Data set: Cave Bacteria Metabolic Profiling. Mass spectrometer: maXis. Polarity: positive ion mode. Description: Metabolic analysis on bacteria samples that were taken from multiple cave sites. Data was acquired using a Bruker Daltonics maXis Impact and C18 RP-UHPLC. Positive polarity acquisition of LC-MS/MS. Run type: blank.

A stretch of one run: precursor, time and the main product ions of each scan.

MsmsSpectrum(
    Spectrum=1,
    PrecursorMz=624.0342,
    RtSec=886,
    msms={622.0292: 1.00, 558.0191: 0.05, 540.0054: 0.13, 477.9867: 0.05, 393.9689: 0.04}
)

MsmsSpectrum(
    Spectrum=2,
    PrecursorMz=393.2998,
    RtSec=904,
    msms={391.2784: 0.11, 326.0945: 0.10, 309.0855: 0.09, 257.1260: 0.10, 182.9421: 0.10, 180.9821: 0.11, 150.0255: 0.16, 149.0239: 1.00, 123.0501: 0.09, 111.0790: 0.10}
)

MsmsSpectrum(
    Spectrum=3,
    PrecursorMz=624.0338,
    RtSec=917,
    msms={622.0286: 1.00, 558.0154: 0.06, 540.0073: 0.18, 477.9889: 0.06, 415.9743: 0.04, 393.9672: 0.04}
)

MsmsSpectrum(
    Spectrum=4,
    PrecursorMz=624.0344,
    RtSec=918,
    msms={622.0300: 1.00, 558.0161: 0.06, 540.0049: 0.17, 477.9877: 0.07, 475.9932: 0.04, 413.9790: 0.04, 393.9686: 0.06}
)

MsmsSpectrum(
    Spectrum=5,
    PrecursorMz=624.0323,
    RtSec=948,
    msms={622.0292: 1.00, 558.0164: 0.06, 540.0065: 0.16, 477.9882: 0.08, 393.9700: 0.04}
)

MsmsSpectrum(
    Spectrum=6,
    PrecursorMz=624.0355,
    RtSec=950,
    msms={622.0285: 1.00, 558.0177: 0.07, 540.0070: 0.17, 477.9881: 0.06, 475.9921: 0.05, 455.9865: 0.04, 393.9692: 0.05}
)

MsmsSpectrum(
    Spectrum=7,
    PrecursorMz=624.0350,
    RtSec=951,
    msms={622.0295: 1.00, 558.0168: 0.06, 540.0062: 0.14, 477.9876: 0.07, 475.9929: 0.05, 455.9850: 0.04, 393.9703: 0.05}
)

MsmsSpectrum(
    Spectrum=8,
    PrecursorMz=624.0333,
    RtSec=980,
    msms={622.0291: 1.00, 558.0153: 0.06, 540.0060: 0.15, 477.9877: 0.07, 393.9695: 0.05}
)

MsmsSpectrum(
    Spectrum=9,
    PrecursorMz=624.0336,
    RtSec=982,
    msms={622.0280: 1.00, 558.0152: 0.06, 540.0045: 0.15, 477.9861: 0.07, 455.9859: 0.04}
)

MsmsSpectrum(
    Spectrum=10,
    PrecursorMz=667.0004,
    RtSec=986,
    msms={624.0313: 0.12, 623.0392: 0.19, 622.0284: 1.00, 533.5280: 0.11, 516.7068: 0.09, 449.1881: 0.10, 428.2761: 0.09, 348.1797: 0.10, 322.9789: 0.10, 319.0400: 0.12}
)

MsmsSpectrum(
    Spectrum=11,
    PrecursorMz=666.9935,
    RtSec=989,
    msms={640.9930: 0.12, 623.0275: 0.16, 623.0132: 0.21, 622.0342: 1.00, 602.0065: 0.15, 573.1678: 0.13, 415.9914: 0.12, 365.2981: 0.12, 187.1301: 0.17, 157.0864: 0.14}
)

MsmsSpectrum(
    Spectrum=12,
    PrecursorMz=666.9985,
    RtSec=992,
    msms={624.0360: 0.10, 622.0257: 1.00, 617.3506: 0.09, 540.0090: 0.10, 455.9802: 0.11, 441.1145: 0.12, 334.7910: 0.11, 310.1062: 0.09, 219.1561: 0.15, 140.9936: 0.10}
)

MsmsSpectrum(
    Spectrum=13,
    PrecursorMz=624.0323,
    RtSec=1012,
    msms={622.0273: 1.00, 558.0183: 0.05, 540.0038: 0.15, 477.9860: 0.08, 475.9909: 0.04, 393.9697: 0.05}
)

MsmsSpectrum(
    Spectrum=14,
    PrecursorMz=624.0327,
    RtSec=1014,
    msms={622.0291: 1.00, 558.0153: 0.05, 540.0038: 0.15, 477.9885: 0.06, 393.9687: 0.04}
)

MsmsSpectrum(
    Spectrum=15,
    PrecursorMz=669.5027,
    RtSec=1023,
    msms={623.0245: 0.16, 622.0248: 1.00, 602.0134: 0.12, 561.9868: 0.08, 540.0116: 0.12, 434.7997: 0.09, 393.9577: 0.11, 362.8970: 0.07, 336.8928: 0.07, 173.9673: 0.08}
)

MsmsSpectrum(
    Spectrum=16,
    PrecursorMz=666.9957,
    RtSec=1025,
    msms={623.0324: 0.12, 623.0131: 0.12, 622.0286: 1.00, 602.0210: 0.06, 540.0106: 0.14, 475.3097: 0.08, 395.9592: 0.07, 393.9703: 0.11, 348.9214: 0.07, 178.8327: 0.07}
)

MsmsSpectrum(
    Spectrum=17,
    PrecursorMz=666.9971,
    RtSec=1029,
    msms={647.4755: 0.07, 624.0654: 0.07, 623.0311: 0.18, 622.0285: 1.00, 558.0119: 0.07, 540.9845: 0.10, 540.0121: 0.10, 434.9736: 0.07, 402.8315: 0.07, 318.0640: 0.06}
)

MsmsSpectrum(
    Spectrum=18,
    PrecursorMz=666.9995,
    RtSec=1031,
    msms={653.6713: 0.08, 623.0137: 0.19, 622.0276: 1.00, 540.0042: 0.17, 489.1333: 0.08, 456.0002: 0.08, 436.0980: 0.07, 341.2301: 0.08, 324.8637: 0.07, 191.9518: 0.07}
)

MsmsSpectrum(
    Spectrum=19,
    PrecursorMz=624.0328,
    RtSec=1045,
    msms={622.0283: 1.00, 558.0142: 0.05, 540.0053: 0.15, 477.9869: 0.07, 455.9844: 0.04}
)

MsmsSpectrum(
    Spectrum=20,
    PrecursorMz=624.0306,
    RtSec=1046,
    msms={622.0287: 1.00, 558.0166: 0.05, 540.0034: 0.12, 477.9883: 0.06}
)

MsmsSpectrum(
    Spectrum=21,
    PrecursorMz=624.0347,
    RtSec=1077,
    msms={622.0288: 1.00, 558.0161: 0.06, 540.0056: 0.15, 477.9892: 0.07, 393.9702: 0.05}
)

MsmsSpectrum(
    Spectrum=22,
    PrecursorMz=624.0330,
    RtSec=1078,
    msms={622.0294: 1.00, 558.0164: 0.05, 540.0061: 0.16, 477.9898: 0.08, 393.9703: 0.04}
)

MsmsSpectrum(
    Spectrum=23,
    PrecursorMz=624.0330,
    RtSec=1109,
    msms={622.0305: 1.00, 558.0189: 0.05, 540.0057: 0.15, 477.9865: 0.07}
)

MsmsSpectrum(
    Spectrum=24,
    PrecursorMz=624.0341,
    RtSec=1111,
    msms={622.0292: 1.00, 558.0156: 0.05, 540.0067: 0.16, 477.9879: 0.07, 475.9919: 0.05, 393.9690: 0.05}
)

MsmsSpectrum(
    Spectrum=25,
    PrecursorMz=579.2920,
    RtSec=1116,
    msms={475.2241: 0.08, 347.2274: 0.08, 342.1089: 0.07, 327.2266: 0.08, 325.2204: 0.08, 321.2809: 0.07, 309.1818: 0.07, 302.1404: 0.33, 301.1397: 1.00, 148.9194: 0.08}
)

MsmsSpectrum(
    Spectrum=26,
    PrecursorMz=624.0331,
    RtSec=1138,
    msms={622.0302: 1.00, 558.0165: 0.06, 540.0065: 0.16, 477.9879: 0.07, 393.9720: 0.05}
)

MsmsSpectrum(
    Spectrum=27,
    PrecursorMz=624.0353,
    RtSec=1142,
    msms={622.0289: 1.00, 558.0176: 0.06, 540.0054: 0.15, 477.9901: 0.06, 455.9911: 0.04}
)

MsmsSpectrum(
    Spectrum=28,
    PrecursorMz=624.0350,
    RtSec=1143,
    msms={622.0289: 1.00, 558.0159: 0.09, 540.0059: 0.15, 477.9891: 0.07, 393.9670: 0.04}
)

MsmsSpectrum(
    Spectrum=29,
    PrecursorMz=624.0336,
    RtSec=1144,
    msms={622.0284: 1.00, 558.0139: 0.06, 540.0058: 0.19, 477.9888: 0.07, 475.9934: 0.05, 455.9874: 0.05, 393.9691: 0.05, 331.9509: 0.04}
)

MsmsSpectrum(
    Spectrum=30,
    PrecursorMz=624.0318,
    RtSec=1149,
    msms={624.0344: 0.04, 622.0291: 1.00, 558.0165: 0.06, 540.0065: 0.17, 477.9893: 0.08, 455.9872: 0.05, 413.9758: 0.05, 331.9502: 0.05}
)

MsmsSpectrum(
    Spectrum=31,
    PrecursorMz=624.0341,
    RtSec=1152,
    msms={622.0287: 1.00, 558.0150: 0.05, 540.0063: 0.17, 477.9867: 0.05, 475.9955: 0.04}
)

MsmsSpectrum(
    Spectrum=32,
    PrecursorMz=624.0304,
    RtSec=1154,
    msms={622.0282: 1.00, 558.0134: 0.04, 540.0056: 0.16, 477.9877: 0.07, 413.9753: 0.05}
)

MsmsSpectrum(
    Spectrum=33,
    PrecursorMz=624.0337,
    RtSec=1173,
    msms={622.0287: 1.00, 558.0154: 0.07, 540.0050: 0.16, 477.9870: 0.07, 455.9832: 0.05, 393.9704: 0.05}
)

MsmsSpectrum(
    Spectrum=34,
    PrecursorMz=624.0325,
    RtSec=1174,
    msms={624.0311: 0.04, 622.0300: 1.00, 558.0161: 0.06, 540.0060: 0.16, 477.9898: 0.08, 475.9944: 0.05, 393.9696: 0.05}
)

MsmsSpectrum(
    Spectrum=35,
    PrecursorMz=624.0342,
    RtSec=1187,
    msms={622.0290: 1.00, 558.0153: 0.08, 540.0060: 0.17, 477.9886: 0.08, 475.9954: 0.04, 455.9853: 0.04, 393.9702: 0.04}
)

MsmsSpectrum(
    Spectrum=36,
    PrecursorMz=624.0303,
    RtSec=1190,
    msms={622.0292: 1.00, 558.0162: 0.05, 540.0047: 0.17, 477.9893: 0.07, 455.9856: 0.04, 393.9682: 0.05}
)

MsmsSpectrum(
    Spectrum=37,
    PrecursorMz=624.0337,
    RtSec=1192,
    msms={622.0289: 1.00, 558.0153: 0.06, 540.0063: 0.14, 477.9917: 0.06, 475.9946: 0.04, 393.9691: 0.05}
)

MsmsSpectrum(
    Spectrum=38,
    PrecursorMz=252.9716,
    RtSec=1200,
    msms={249.9631: 0.13, 190.8745: 0.16, 155.9449: 0.12, 131.9342: 0.13, 118.9654: 0.13, 117.9600: 0.58, 116.9654: 0.15, 115.9621: 1.00, 113.9648: 0.23, 107.0497: 0.14}
)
